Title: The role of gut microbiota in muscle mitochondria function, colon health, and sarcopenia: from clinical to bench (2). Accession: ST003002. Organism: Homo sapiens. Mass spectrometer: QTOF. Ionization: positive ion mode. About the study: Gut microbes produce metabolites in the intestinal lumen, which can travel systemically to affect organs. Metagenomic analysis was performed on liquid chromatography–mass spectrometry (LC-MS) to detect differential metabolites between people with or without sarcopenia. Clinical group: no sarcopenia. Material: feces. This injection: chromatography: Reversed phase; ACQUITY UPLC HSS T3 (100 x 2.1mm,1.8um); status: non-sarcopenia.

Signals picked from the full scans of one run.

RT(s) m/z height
248 239.088 3.6e2
248 319.154 3.0e2
249 139.075 2.8e2
249 607.310 4.8e2
249 214.987 3.4e2
250 213.149 4.5e2
250 247.100 4.4e2
250 197.153 3.8e2
250 321.167 4.7e2
250 141.040 3.4e2
251 293.136 7.3e2
251 111.044 3.2e2
251 137.060 2.7e2
251 160.076 7.4e2
251 261.124 6.1e2
251 269.135 3.8e2
251 183.102 3.6e2
252 279.158 7.2e2
252 447.766 4.4e2
252 299.147 3.3e2
252 365.194 3.0e2
252 445.288 5.8e2
252 314.195 3.0e2
252 309.130 2.9e2
253 465.320 7.9e2
253 163.112 3.3e2
253 253.143 8.9e2
253 255.159 6.8e2
253 127.075 5.8e2
253 251.126 5.8e2
253 337.162 4.6e2
253 107.967 3.4e2
253 229.143 3.2e2
253 219.138 3.1e2
254 381.199 5.9e2
254 175.028 3.8e2
254 107.086 3.5e2
254 155.107 3.5e2
254 71.050 2.9e2
255 211.133 7.8e2
255 237.148 8.1e2
255 467.300 4.2e2
255 210.113 3.0e2
256 434.207 5.0e2
256 277.141 4.3e2
256 286.202 4.0e2
257 265.023 6.0e2
257 130.159 3.3e2
257 266.107 4.4e2
257 122.071 3.1e2
257 80.948 2.5e2
258 339.121 4.0e2
258 141.040 2.3e2
259 319.156 3.1e2
260 262.105 4.3e2
261 201.087 7.8e2
261 437.204 5.7e2
261 55.055 5.1e2
261 405.245 3.8e2
261 83.086 6.5e2
262 101.096 7.1e2
262 57.071 6.2e2
262 283.083 4.3e2
262 332.206 3.7e2
262 468.248 7.6e2
262 231.113 5.8e2
262 245.123 4.3e2
263 264.075 7.7e2
263 276.065 2.5e2
263 359.157 7.7e2
263 434.206 5.5e2
263 343.104 4.9e2
263 108.074 2.9e2
265 430.330 6.0e2
265 533.339 4.0e2
265 467.214 5.2e2
265 302.987 4.7e2
265 234.999 4.0e2
265 267.157 3.1e2
265 95.085 2.6e2
266 591.316 5.0e2
266 607.311 2.9e2
266 127.076 2.6e2
266 265.109 2.9e2
267 365.194 2.8e2
267 159.992 3.6e2
267 95.049 3.2e2
268 555.353 5.2e2
269 134.091 6.4e2
269 147.098 3.9e2
269 133.085 3.8e2
269 180.081 3.1e2
269 495.281 8.4e2
269 162.087 8.0e2
269 135.098 7.6e2
269 472.293 7.1e2
269 282.210 4.3e2
269 146.092 3.9e2
269 164.104 3.3e2
269 130.159 3.3e2
270 304.120 8.2e2
270 258.129 5.8e2
270 282.138 7.0e2
270 277.137 5.0e2
270 210.113 4.5e2
271 385.146 6.0e2
271 333.181 5.8e2
271 373.173 4.4e2
271 127.076 3.1e2
272 255.159 4.4e2
273 193.122 3.3e2
273 141.091 3.2e2
273 338.967 4.6e2
273 99.044 4.2e2
273 309.167 4.0e2
273 311.145 3.9e2
273 199.133 3.6e2
273 297.168 3.6e2
273 263.125 3.5e2
273 365.193 3.2e2
274 219.117 5.0e2
274 219.137 3.4e2
274 407.180 9.4e2
274 123.081 3.6e2
275 351.191 6.9e2
275 197.153 3.9e2
275 95.049 3.4e2
275 85.065 2.7e2
275 213.148 4.4e2
275 157.974 3.5e2
276 301.118 8.3e2
276 95.086 4.4e2
276 333.144 4.3e2
276 381.186 2.6e2
276 224.091 8.7e2
276 355.126 5.3e2
277 181.024 7.4e2
277 224.185 7.2e2
277 349.176 6.4e2
277 301.154 3.5e2
277 194.081 3.5e2
277 237.109 3.2e2
277 303.170 8.1e2
277 245.115 5.6e2
277 607.310 4.3e2
277 367.208 3.5e2
278 269.174 2.5e2
278 133.086 5.2e2
278 307.151 4.4e2
278 95.049 3.4e2
279 339.178 3.7e2
279 167.107 3.3e2
279 363.177 2.8e2
279 369.144 1.0e3
279 367.128 9.3e2
279 197.117 4.7e2
279 321.124 4.0e2
279 332.206 3.9e2
279 159.993 3.1e2
280 267.158 4.2e2
280 277.140 4.2e2
280 113.060 3.7e2
280 127.075 2.9e2
280 355.126 2.9e2
280 357.141 5.8e2
280 251.163 3.7e2
281 303.134 7.2e2
281 141.091 3.2e2
281 589.300 1.1e3
281 155.047 9.5e2
282 127.016 7.8e2
283 315.136 6.0e2
283 635.280 3.0e2
285 343.164 4.1e2
285 341.147 1.1e3
288 412.320 4.5e2
288 199.133 3.3e2
288 590.303 3.2e2
289 706.450 4.4e2
289 448.342 3.0e2
289 310.206 2.6e2
290 448.223 9.1e2
290 239.126 2.4e2
293 114.948 3.2e2
293 322.105 3.7e2
294 241.143 3.6e2
294 227.164 3.3e2
294 337.161 3.1e2
295 607.310 5.2e2
296 232.094 8.8e2
296 102.969 2.8e2
296 240.123 9.5e2
296 751.385 9.3e2
296 403.162 8.0e2
296 281.135 2.9e2
297 221.115 3.7e2
297 351.191 4.4e2
299 336.217 5.6e2
300 127.075 4.9e2
300 269.174 2.7e2
